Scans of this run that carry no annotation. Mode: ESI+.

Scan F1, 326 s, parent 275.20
m/z	Int.
67.0550	32
81.0706	40
91.0548	57
93.0705	28
95.0862	36
105.0704	86
107.0861	30
119.0860	81
133.1015	100
145.1014	36
147.1171	85
159.1172	34
161.1328	26
275.2010	99

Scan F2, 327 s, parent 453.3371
m/z	Int.
93.0706	38
95.0863	69
107.0863	78
109.1018	49
119.0863	75
121.1018	67
133.1019	50
135.1174	40
145.1017	52
159.1173	58
187.1486	55
189.1645	76
201.1645	100
215.1801	43

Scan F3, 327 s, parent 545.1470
m/z	Int.
414.0744	10
427.0828	27
429.1021	22
441.1003	16
444.0857	13
445.0936	28
455.0779	9
456.0851	21
459.1094	100
460.1145	18
470.1018	22
471.1095	43
472.0712	9
487.1045	63

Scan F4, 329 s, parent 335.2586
m/z	Int.
57.0343	22
67.0550	66
69.0705	9
79.0550	9
81.0706	100
83.0861	7
93.0704	14
95.0861	91
107.0860	11
109.1017	45
121.1018	15
123.1172	26
135.1171	9
137.1327	15

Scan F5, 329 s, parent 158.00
m/z	Int.
55.9352	7
74.9383	18
76.9337	6
78.9977	17
92.9487	6
97.0082	31
102.0919	5
106.9925	88
115.9645	47
117.9599	20
125.0029	100
128.9511	8
133.9750	9
135.9456	4

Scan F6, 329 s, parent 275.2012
m/z	Int.
69.0707	32
81.0706	49
91.0550	50
93.0706	39
95.0863	36
105.0705	94
107.0862	29
119.0861	81
131.0860	28
133.1017	99
145.1017	34
147.1173	67
159.1174	31
275.2014	100

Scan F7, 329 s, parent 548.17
m/z	Int.
429.0969	15
430.1045	7
443.0773	10
444.1210	6
454.1060	6
455.1129	6
457.0923	31
458.0970	19
471.1088	57
472.1136	42
473.1183	12
486.1330	9
487.1399	100
488.1437	53

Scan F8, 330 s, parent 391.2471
m/z	Int.
57.0706	12
64.0417	38
71.0864	18
95.0864	4
109.1016	3
133.1013	3
149.0236	93
181.0496	10
195.0661	3
196.0729	13
247.0972	3
275.0908	3
307.1197	4
391.2464	100

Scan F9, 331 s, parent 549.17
m/z	Int.
429.0881	7
430.1003	15
444.0793	8
455.1091	7
457.0855	7
458.0956	33
459.0990	15
471.1068	9
472.1119	61
473.1165	37
474.1215	9
487.1379	18
488.1427	100
489.1455	40

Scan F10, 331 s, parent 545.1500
m/z	Int.
414.0711	10
427.0810	28
428.0871	9
429.1001	25
441.0976	13
444.0829	12
445.0914	31
455.0755	11
456.0840	18
459.1072	100
460.1129	17
470.0987	21
471.1071	42
487.1017	60

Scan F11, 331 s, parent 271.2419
m/z	Int.
81.0704	39
95.0859	48
107.0857	34
109.1014	48
119.0856	32
121.1013	36
145.1011	44
159.1168	56
161.1324	43
173.1324	44
187.1481	34
201.1636	62
215.1792	62
271.2417	100

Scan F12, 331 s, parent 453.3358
m/z	Int.
81.0704	71
95.0859	96
107.0858	100
109.1014	82
119.0856	81
121.1013	89
133.1012	68
135.1170	57
145.1012	61
159.1170	61
175.1481	56
187.1481	83
189.1635	69
201.1637	89

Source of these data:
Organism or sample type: Euphorbiaceae
Instrument: Q-Exactive Plus
Preparation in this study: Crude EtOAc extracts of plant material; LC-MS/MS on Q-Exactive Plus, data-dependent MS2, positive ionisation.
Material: plant crude extract
Method: Q-Exactive Plus, ddMS2, positive mode
Extract: ethyl acetate
Setting: New Caledonia
Data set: New Caledonian Euphorbiaceae part2
